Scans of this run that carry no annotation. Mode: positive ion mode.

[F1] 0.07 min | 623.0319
206.959/32; 250.945/34; 351.954/47; 393.966/27;
414.008/36; 477.990/26; 540.007/83; 558.003/34;
623.032/100

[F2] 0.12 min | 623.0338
289.975/46; 290.925/33; 333.946/52; 351.963/34;
393.980/67; 415.979/45; 475.994/73; 477.989/57;
540.002/100; 558.018/36; 559.034/45

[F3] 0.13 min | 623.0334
115.037/37; 205.960/35; 331.956/28; 393.962/24;
455.974/32; 456.009/29; 476.001/41; 477.993/38;
540.003/100; 541.008/22; 558.013/36; 602.017/26;
611.229/31; 623.029/100

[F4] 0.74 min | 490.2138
96.060/7; 102.053/7; 110.073/12; 120.079/9;
127.053/7; 129.064/9; 137.113/7; 141.101/11;
145.097/9; 156.075/10; 169.096/12; 171.074/42;
182.048/11; 185.093/8; 189.089/11; 203.103/100;
204.105/27; 217.081/68; 218.084/20; 230.075/12;
242.117/8; 244.132/8; 247.121/7; 261.142/10;
266.112/12; 288.111/12; 312.123/9; 366.226/8

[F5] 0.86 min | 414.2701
44.987/12; 58.010/9; 84.083/37; 116.072/42;
120.082/11; 129.103/100; 130.104/19; 131.005/11;
131.050/12; 155.120/18; 166.118/9; 172.144/14;
173.143/12; 175.968/9; 180.110/13; 182.128/18;
183.113/12; 183.151/19; 193.128/14; 200.139/18;
206.085/14; 215.140/13; 236.174/15; 264.173/12;
271.219/10; 281.197/54; 282.179/12; 299.207/25

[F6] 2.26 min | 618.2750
84.045/43; 86.095/49; 125.107/44; 125.989/43;
127.085/51; 129.104/43; 130.054/45; 147.078/45;
163.083/47; 185.059/44; 188.106/46; 205.008/43;
205.097/63; 217.085/49; 230.112/42; 244.093/44;
245.072/58; 252.940/50; 255.066/43; 261.120/100;
265.148/46; 288.130/46; 366.136/46; 371.201/46;
472.200/58; 477.990/61; 540.009/97; 558.010/60

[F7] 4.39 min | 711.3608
195.116/38; 201.126/24; 213.084/29; 216.098/35;
226.120/28; 229.151/45; 230.115/71; 247.128/27;
261.121/22; 323.169/84; 324.175/27; 331.161/34;
373.168/23; 383.224/25; 391.237/34; 411.188/36;
428.214/100; 429.212/29; 430.214/27; 496.305/22;
498.280/32; 528.276/35; 586.297/33; 601.291/24;
601.815/22; 617.332/27; 698.378/53; 699.383/35

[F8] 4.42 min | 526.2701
102.055/10; 136.074/11; 183.148/10; 185.173/14;
217.132/15; 229.154/100; 230.159/17; 234.137/9;
235.144/17; 236.140/10; 245.128/21; 252.136/9;
263.135/10; 268.163/15; 272.203/9; 277.156/19;
286.177/12; 305.151/17; 306.150/10; 337.271/9;
351.181/11; 370.802/9; 376.227/11; 376.686/13;
383.230/17; 399.198/29; 408.189/10; 521.279/9

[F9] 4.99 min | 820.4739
124.087/7; 162.158/6; 166.093/9; 197.105/7;
203.134/7; 217.140/8; 227.109/8; 231.108/7;
232.188/6; 244.130/7; 245.117/8; 344.179/11;
452.811/6; 473.275/100; 474.280/44; 474.794/8;
515.170/8; 523.824/7; 572.339/8; 592.256/7;
622.355/6; 654.405/7; 674.327/7; 710.424/7;
729.029/7; 817.962/7; 818.370/7; 820.468/12

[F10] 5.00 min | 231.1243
82.005/18; 105.012/14; 106.035/15; 109.105/22;
110.982/19; 112.991/9; 120.043/17; 123.081/23;
131.035/23; 131.053/17; 133.102/17; 140.057/10;
143.116/14; 158.090/12; 159.066/100; 162.064/15;
167.024/11; 172.074/25; 173.085/17; 174.978/21;
186.091/14; 187.068/14; 195.025/18; 195.145/15;
211.072/16; 217.160/15

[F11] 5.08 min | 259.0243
57.954/7; 82.982/15; 86.977/14; 91.054/14;
98.974/13; 107.051/10; 112.991/17; 115.052/10;
119.084/12; 120.990/13; 131.001/100; 132.006/10;
132.939/12; 149.013/17; 149.045/11; 151.010/10;
167.021/9; 167.075/7; 170.051/14; 172.066/10;
174.923/7; 175.030/6; 175.063/8; 188.067/9;
199.105/11

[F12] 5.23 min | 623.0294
113.020/67; 131.005/97; 169.000/51; 177.109/81;
178.129/66; 183.084/63; 215.137/53; 245.133/93;
261.117/50; 268.134/50; 290.926/54; 296.948/53;
304.005/65; 306.953/66; 329.954/50; 331.954/54;
363.014/50; 387.120/54; 415.165/56; 423.187/56;
435.171/58; 455.239/63; 466.383/50; 527.203/61;
540.002/100; 557.257/53; 621.290/59; 623.026/56

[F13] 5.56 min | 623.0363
137.120/40; 161.086/48; 236.149/34; 267.939/41;
287.108/35; 329.962/44; 331.017/40; 331.944/33;
351.950/37; 371.979/34; 383.328/33; 397.015/40;
434.066/37; 440.076/41; 455.983/36; 461.029/55;
466.500/40; 466.934/35; 477.999/44; 479.192/42;
486.456/42; 525.048/44; 540.009/80; 540.997/52;
621.364/40; 621.418/100; 621.475/33; 623.030/74

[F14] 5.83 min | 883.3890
453.188/100; 454.190/30; 455.193/10

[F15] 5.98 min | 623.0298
135.006/37; 202.109/39; 221.136/59; 228.129/46;
249.025/40; 299.252/38; 304.124/46; 312.965/42;
338.242/45; 339.234/47; 352.219/37; 354.974/42;
360.218/40; 385.796/41; 393.976/39; 418.092/36;
447.929/42; 464.030/37; 475.980/49; 477.980/55;
495.138/36; 495.999/39; 537.492/42; 540.010/82;
618.888/37; 621.422/66; 621.460/38; 623.035/100

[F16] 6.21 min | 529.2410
118.086/8; 119.084/14; 130.085/9; 149.014/8;
164.814/8; 211.118/7; 229.991/8; 245.094/8;
261.188/7; 264.918/7; 271.118/10; 277.052/7;
298.012/9; 305.891/7; 306.197/7; 308.036/9;
329.983/9; 333.034/9; 352.136/9; 364.990/6;
376.917/7; 383.028/7; 416.975/6; 437.189/100;
437.265/10; 438.194/34; 440.138/9; 440.905/9

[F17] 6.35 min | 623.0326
129.051/45; 143.111/60; 153.130/49; 154.131/38;
166.090/45; 171.140/40; 202.078/39; 203.100/49;
212.142/39; 229.154/56; 257.108/59; 275.130/48;
293.123/45; 362.202/40; 370.894/44; 416.983/38;
438.197/40; 440.772/41; 467.781/52; 471.576/37;
473.967/36; 524.443/38; 527.986/47; 532.857/36;
589.303/38; 620.296/38; 621.201/40; 623.029/100

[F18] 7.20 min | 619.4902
102.069/6; 122.106/4; 175.025/5; 176.063/4;
187.142/4; 209.985/4; 242.843/5; 247.146/4;
248.975/4; 249.119/5; 303.220/9; 320.243/5;
321.238/100; 321.797/4; 322.246/21; 323.249/8;
325.275/4; 337.212/4; 355.210/5; 360.410/4;
365.185/4; 467.145/4; 467.202/4; 475.981/5;
540.013/8; 540.327/5; 558.024/4; 583.435/5

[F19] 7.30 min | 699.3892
135.002/7; 147.160/6; 162.140/6; 169.046/11;
188.083/6; 211.128/17; 236.127/6; 257.094/6;
264.135/7; 315.105/24; 335.236/6; 351.170/7;
364.140/6; 407.275/21; 408.280/12; 410.972/6;
436.682/6; 461.557/6; 503.240/29; 504.241/10;
529.356/7; 535.332/6; 553.336/21; 554.337/13;
555.349/6; 582.335/6; 604.860/8; 699.390/100

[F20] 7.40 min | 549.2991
104.996/7; 109.107/7; 121.069/8; 163.073/6;
174.933/8; 186.085/7; 196.951/6; 215.099/13;
221.985/7; 233.112/10; 248.210/7; 263.119/6;
264.207/10; 298.002/6; 316.033/6; 321.242/8;
324.221/8; 326.997/7; 361.211/8; 369.930/6;
379.171/100; 380.174/15; 383.912/7; 406.263/8;
417.223/6; 452.270/6; 531.024/6; 532.330/6

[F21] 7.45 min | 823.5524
158.928/7; 212.191/5; 231.074/6; 243.214/5;
283.123/6; 297.247/6; 301.018/6; 310.897/5;
316.241/9; 319.227/12; 345.210/6; 359.134/5;
415.117/7; 453.856/5; 468.206/8; 468.782/6;
471.502/5; 527.319/100; 528.321/49; 528.392/5;
529.315/14; 541.213/5; 549.299/10; 561.278/8;
639.177/5; 657.041/5; 791.071/5; 821.523/5

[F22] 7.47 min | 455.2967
102.091/16; 117.095/17; 128.104/10; 134.099/12;
147.083/9; 167.101/10; 177.122/12; 184.022/11;
200.127/9; 207.142/6; 211.128/8; 229.093/8;
241.052/13; 243.956/11; 259.171/7; 267.153/44;
268.160/10; 270.173/7; 292.165/14; 301.143/10;
319.228/7; 331.205/10; 341.208/25; 345.092/8;
389.180/7; 442.338/6; 453.098/11; 455.297/100

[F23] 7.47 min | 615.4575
123.045/8; 139.005/9; 143.087/7; 157.104/9;
173.079/11; 184.073/14; 204.115/8; 236.769/8;
276.050/6; 319.089/9; 319.222/100; 320.229/15;
321.209/7; 327.269/7; 335.127/8; 355.974/10;
375.071/7; 379.168/7; 379.227/8; 404.018/7;
427.209/6; 439.262/6; 456.307/6; 457.288/9;
526.210/7; 527.324/9; 549.290/6; 563.149/9

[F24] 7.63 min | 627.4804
130.085/9; 144.883/13; 151.069/11; 243.212/8;
250.923/8; 307.217/8; 308.679/10; 325.232/100;
325.282/14; 325.662/7; 326.237/32; 327.227/8;
328.235/9; 341.189/8; 345.166/10; 352.297/10;
367.064/9; 371.162/8; 406.920/9; 439.313/8;
445.245/7; 460.201/11; 503.068/7; 505.612/12;
514.200/9; 517.722/9; 536.456/9; 585.405/9

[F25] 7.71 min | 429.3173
107.964/12; 140.069/15; 152.080/12; 157.082/10;
163.149/10; 184.975/10; 208.102/8; 209.153/10;
257.219/12; 301.270/11; 303.185/9; 311.298/11;
324.326/16; 327.072/8; 347.166/10; 353.907/10;
354.831/13; 355.221/8; 359.874/9; 370.216/9;
371.143/10; 371.660/11; 372.154/12; 372.197/10;
378.381/11; 398.725/8; 413.325/8; 429.319/100

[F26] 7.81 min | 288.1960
50.009/5; 110.070/8; 133.057/16; 146.061/13;
147.069/21; 148.071/6; 161.076/11; 163.147/9;
174.060/17; 175.063/62; 175.096/8; 176.068/13;
186.053/17; 186.137/11; 188.068/10; 188.114/13;
200.068/7; 200.106/11; 202.118/14; 286.180/7;
288.192/100

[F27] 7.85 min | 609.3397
81.072/18; 130.998/10; 279.187/12; 288.072/10;
302.020/12; 309.875/14; 311.251/10; 311.297/10;
316.188/12; 321.281/15; 331.180/9; 337.105/11;
343.222/10; 365.850/12; 377.056/13; 379.167/17;
391.211/17; 396.846/9; 399.114/11; 413.265/12;
467.466/11; 489.248/15; 498.166/10; 501.593/11;
505.295/12; 509.374/11; 515.729/13; 609.339/100

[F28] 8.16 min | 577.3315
149.016/10; 175.137/11; 176.074/13; 180.996/10;
181.161/11; 186.129/10; 215.105/13; 222.991/10;
233.111/31; 288.170/9; 314.198/9; 319.186/11;
325.959/14; 345.259/9; 366.140/9; 371.216/11;
373.057/9; 379.171/100; 379.218/14; 380.172/22;
390.296/11; 407.201/32; 408.200/13; 489.139/9;
515.332/9; 519.289/9; 575.319/9; 577.328/21

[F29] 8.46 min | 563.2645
95.089/6; 231.135/8; 237.093/5; 261.143/7;
283.284/6; 304.013/5; 306.322/5; 351.219/5;
363.178/5; 368.344/5; 425.006/5; 431.222/5;
445.240/5; 461.285/7; 499.196/7; 502.347/5;
503.250/5; 504.255/11; 505.241/7; 505.288/5;
511.988/7; 515.386/6; 521.378/7; 559.400/6;
560.371/8; 560.421/5; 561.320/6; 563.264/100

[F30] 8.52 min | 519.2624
77.104/7; 104.998/8; 107.088/7; 203.043/6;
205.116/8; 239.235/6; 251.047/26; 251.132/6;
252.051/10; 252.137/11; 307.111/10; 308.112/9;
309.116/7; 331.249/6; 363.176/23; 365.178/7;
419.232/11; 431.399/6; 455.111/7; 465.329/6;
481.013/6; 504.255/6; 504.266/10; 505.251/7;
516.360/9; 516.391/8; 517.355/10; 519.262/100

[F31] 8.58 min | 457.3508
175.033/11; 178.121/12; 203.999/7; 209.090/6;
227.226/8; 267.175/12; 283.177/10; 297.189/8;
297.878/11; 315.097/12; 317.331/12; 328.173/10;
340.323/7; 352.353/5; 365.011/12; 373.180/10;
393.180/6; 419.231/6; 423.185/5; 424.380/6;
443.507/10; 455.336/9; 455.433/10; 457.350/100

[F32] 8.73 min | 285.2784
94.076/9; 104.053/11; 108.057/11; 130.065/8;
143.083/11; 146.060/18; 147.073/21; 157.140/9;
158.058/9; 159.072/12; 171.085/12; 174.043/12;
175.061/100; 176.069/11; 177.136/5; 186.055/36;
187.059/10; 188.070/36; 189.070/9; 194.937/11;
200.069/21; 202.090/6; 203.086/10; 230.121/9;
249.826/11; 274.142/6

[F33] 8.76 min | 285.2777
75.028/13; 104.047/10; 105.057/11; 110.877/10;
112.965/10; 115.052/10; 146.022/10; 146.065/10;
147.069/8; 158.058/12; 172.074/8; 174.052/8;
175.062/100; 176.067/8; 181.070/12; 186.056/45;
187.060/6; 188.072/25; 189.075/22; 192.866/8;
200.066/12; 200.099/9; 202.083/8; 205.116/15;
207.106/11; 214.095/12; 228.101/12; 244.134/7

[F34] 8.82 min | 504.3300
107.051/14; 120.098/12; 155.073/13; 162.125/13;
164.110/16; 176.945/12; 181.086/17; 182.894/14;
191.124/24; 216.097/14; 218.115/25; 219.136/12;
234.116/14; 236.127/31; 241.219/13; 249.110/12;
252.122/21; 254.139/28; 330.164/12; 332.180/49;
376.794/14; 392.203/36; 444.301/54; 445.312/13;
447.307/12; 448.296/13; 464.279/15; 504.327/100

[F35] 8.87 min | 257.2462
50.897/12; 61.093/12; 106.074/12; 128.046/11;
130.067/13; 133.051/22; 133.075/10; 138.909/8;
146.062/25; 147.069/18; 148.042/10; 158.068/6;
160.811/6; 162.055/12; 171.003/11; 175.025/12;
175.062/100; 176.071/9; 177.069/6; 184.078/7;
186.054/31; 187.052/12; 188.070/37; 189.083/9;
200.074/9; 200.105/7; 202.086/12

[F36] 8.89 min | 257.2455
93.895/5; 116.050/14; 118.070/23; 129.053/12;
130.071/14; 133.054/16; 133.966/5; 146.061/25;
147.067/19; 159.980/10; 162.054/9; 174.052/11;
175.063/100; 176.077/14; 186.055/14; 188.072/25;
188.905/7; 189.079/11; 200.079/10; 200.105/8;
202.101/8; 204.104/15; 214.124/11; 253.059/8

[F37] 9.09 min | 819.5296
86.097/11; 95.089/10; 154.102/12; 155.080/12;
156.139/10; 157.083/65; 158.083/11; 159.080/13;
184.072/58; 195.120/12; 198.108/14; 221.151/12;
287.189/10; 342.192/11; 382.302/12; 389.306/12;
437.286/12; 439.142/10; 494.243/11; 497.390/11;
613.399/11; 619.970/11; 665.841/11; 685.429/100;
685.539/13; 686.437/22; 763.505/20; 816.515/11

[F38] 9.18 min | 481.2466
84.935/12; 128.080/9; 181.046/8; 183.138/8;
198.987/11; 228.237/9; 235.044/9; 243.159/8;
259.145/8; 273.197/8; 275.083/8; 292.070/8;
305.192/9; 331.183/10; 343.377/10; 395.235/7;
397.372/13; 425.183/14; 426.261/10; 437.215/9;
445.157/11; 466.431/9; 478.299/8; 478.334/9;
479.295/8; 479.326/8; 479.417/11; 481.245/100

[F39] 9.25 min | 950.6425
118.095/8; 162.079/8; 174.941/8; 233.085/10;
235.135/9; 261.294/13; 283.183/9; 284.288/8;
285.123/12; 286.180/38; 286.303/8; 287.151/10;
287.186/23; 288.146/9; 288.195/100; 289.202/48;
290.204/15; 290.228/8; 357.660/9; 381.302/12;
383.273/8; 453.335/8; 501.998/9; 511.395/8;
517.315/9; 577.587/10; 686.418/9; 809.432/10

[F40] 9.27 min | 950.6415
111.128/6; 134.948/7; 166.095/8; 183.168/6;
197.144/8; 234.188/8; 249.066/9; 250.014/6;
269.132/10; 284.294/10; 285.278/7; 286.180/81;
286.317/7; 287.180/9; 288.194/100; 288.248/12;
289.201/21; 290.110/7; 290.141/8; 291.185/7;
291.212/7; 292.152/7; 382.305/7; 511.301/7;
665.451/7; 686.554/9; 919.482/7; 947.576/7

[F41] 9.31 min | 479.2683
125.069/9; 142.947/6; 168.177/10; 184.889/8;
202.112/9; 214.136/11; 249.103/8; 251.049/7;
254.853/11; 261.172/9; 272.199/100; 273.168/12;
273.202/33; 301.064/9; 331.176/11; 370.178/7;
405.118/9; 408.212/10; 432.419/8; 439.304/8;
450.732/7; 460.410/8; 461.263/10; 477.291/7;
477.413/7; 477.448/9; 477.482/7; 479.267/37

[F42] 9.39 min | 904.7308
115.075/12; 239.084/9; 241.105/27; 241.178/10;
242.282/100; 243.093/12; 243.118/16; 243.284/17;
245.091/40; 246.109/9; 246.148/15; 323.018/11;
346.670/11; 373.206/11; 383.059/12; 429.089/12;
430.109/9; 435.275/11; 495.272/11; 507.025/10;
607.382/23; 608.406/15; 655.554/9; 663.443/40;
664.454/10; 676.609/12; 685.440/12; 741.514/19

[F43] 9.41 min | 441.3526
84.087/9; 97.107/6; 111.120/13; 142.078/10;
147.115/12; 151.144/19; 184.891/8; 191.146/11;
244.845/7; 245.047/10; 260.013/7; 264.992/12;
283.096/10; 283.260/10; 299.244/14; 311.237/11;
349.173/8; 352.666/8; 372.154/9; 380.177/8;
394.437/9; 403.298/6; 423.768/6; 438.387/6;
438.498/19; 439.432/11; 439.495/7; 441.355/100

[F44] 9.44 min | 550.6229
137.129/13; 140.069/10; 144.073/15; 151.150/12;
163.151/11; 186.080/10; 190.052/12; 210.111/16;
225.073/11; 225.228/14; 227.088/13; 242.288/12;
246.025/14; 277.223/13; 294.965/14; 327.204/12;
350.113/14; 355.205/10; 397.253/12; 401.257/12;
463.691/10; 474.312/14; 491.351/11; 503.250/10;
503.343/10; 547.367/11; 548.519/12; 550.626/100

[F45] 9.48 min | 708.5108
109.101/10; 118.090/11; 184.079/19; 202.782/11;
307.106/11; 334.164/10; 339.245/11; 351.171/12;
389.141/12; 439.204/24; 440.205/16; 495.266/63;
496.270/11; 551.327/60; 551.402/11; 552.331/43;
553.328/13; 594.405/10; 607.389/100; 608.394/43;
609.398/11; 640.404/11; 663.456/69; 664.465/31;
665.455/18; 687.413/10; 688.483/16; 705.439/13

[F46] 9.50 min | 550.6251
140.901/18; 144.083/14; 167.083/13; 185.078/13;
235.920/11; 240.090/17; 269.869/14; 275.225/12;
288.190/14; 296.333/13; 304.304/11; 313.690/15;
344.796/11; 364.190/11; 370.247/16; 377.080/11;
407.129/12; 424.522/12; 431.332/13; 437.203/13;
465.929/13; 467.200/15; 515.476/12; 544.590/12;
547.324/20; 547.382/29; 548.397/14; 550.626/100

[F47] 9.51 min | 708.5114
117.093/13; 137.109/15; 176.131/12; 177.117/12;
277.214/13; 283.756/15; 331.295/11; 341.243/13;
359.980/12; 408.164/12; 439.210/12; 441.891/12;
495.269/41; 496.264/29; 549.495/13; 551.326/100;
552.325/34; 552.391/11; 607.388/80; 607.474/21;
608.395/59; 609.405/19; 628.282/12; 663.456/97;
664.451/48; 665.466/18; 687.476/15; 688.466/20

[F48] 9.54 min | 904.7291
131.001/13; 147.091/14; 147.113/11; 175.133/12;
180.969/11; 184.073/13; 185.993/12; 226.959/12;
235.096/14; 241.109/12; 241.177/36; 242.283/100;
243.128/24; 243.285/17; 245.172/13; 247.156/13;
249.763/14; 355.064/17; 493.302/14; 563.329/14;
607.397/15; 608.392/25; 659.812/14; 663.448/37;
664.459/15; 685.415/14; 685.453/13; 904.729/20

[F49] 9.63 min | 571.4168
89.060/7; 99.041/9; 110.098/8; 117.093/9;
133.088/7; 142.185/11; 165.164/7; 224.099/9;
225.110/8; 234.179/8; 237.127/7; 253.164/9;
260.164/8; 294.208/7; 312.287/7; 323.261/8;
326.159/7; 377.215/9; 397.274/13; 403.197/11;
445.195/7; 459.284/8; 501.339/8; 527.520/7;
539.495/7; 568.405/7; 569.524/9; 571.418/100

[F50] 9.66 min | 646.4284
94.041/9; 107.049/10; 132.058/10; 132.099/8;
134.072/8; 142.161/9; 161.132/9; 189.157/10;
234.145/22; 278.131/11; 280.156/22; 281.158/8;
283.116/8; 316.239/10; 351.220/8; 359.162/9;
377.087/8; 385.269/9; 459.260/12; 461.247/8;
474.284/30; 534.298/16; 568.313/9; 586.414/16;
587.411/13; 644.188/8; 644.406/14; 646.427/100

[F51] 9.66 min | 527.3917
132.104/9; 135.119/13; 180.146/10; 202.101/8;
244.845/8; 246.834/9; 249.157/8; 257.149/9;
265.103/14; 283.260/7; 284.138/9; 345.066/10;
357.157/7; 360.980/9; 366.208/9; 372.170/12;
403.319/13; 418.206/9; 452.269/11; 453.407/8;
489.406/10; 504.420/7; 508.361/8; 512.169/9;
512.952/11; 524.601/10; 525.189/8; 527.392/100

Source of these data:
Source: Achromobacter xylosoxidans
Mass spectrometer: maXis
Preparation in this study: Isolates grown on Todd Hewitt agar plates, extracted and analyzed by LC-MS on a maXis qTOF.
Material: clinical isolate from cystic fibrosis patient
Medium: Todd Hewitt agar
Data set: CF Strains Todd Hewitt Agar
Repository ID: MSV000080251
